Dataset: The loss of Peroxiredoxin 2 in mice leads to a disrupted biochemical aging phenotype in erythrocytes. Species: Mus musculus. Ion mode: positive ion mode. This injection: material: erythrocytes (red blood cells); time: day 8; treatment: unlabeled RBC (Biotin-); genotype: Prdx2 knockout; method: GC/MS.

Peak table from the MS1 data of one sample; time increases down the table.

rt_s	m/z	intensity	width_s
976	205.5	2.0e5	7
976	251.1	8.9e4	1
976	131.1	7.5e4	2
976	117.1	8.9e4	4
976	327.9	7.7e4	2
976	265.1	1.4e5	10
977	429.1	1.8e5	15
977	59.0	9.1e4	2
977	269.0	7.6e4	2
977	280.5	1.7e5	2
977	339.9	1.1e5	2
978	295.2	8.6e4	2
978	148.1	1.6e5	4
978	95.6	1.1e5	2
978	146.2	8.8e4	6
978	326.1	1.2e5	3
978	430.1	9.5e4	4
978	148.9	8.6e4	1
978	204.2	8.1e4	4
978	190.2	7.6e4	5
979	340.3	1.5e5	2
979	96.7	8.6e4	4
980	72.2	1.9e5	1
980	429.8	1.0e5	2
980	210.1	9.0e4	4
980	132.6	1.5e5	8
980	223.1	7.3e4	3
980	220.9	1.6e5	2
980	149.1	1.1e5	4
980	134.1	9.1e4	7
980	103.0	7.3e4	2
981	205.7	1.9e5	3
981	341.9	1.4e5	2
981	204.7	1.1e5	2
981	96.0	2.3e5	3
982	194.1	7.2e4	5
982	249.0	1.4e5	10
982	206.0	2.7e5	8
982	354.7	8.5e4	1
983	205.1	1.7e5	9
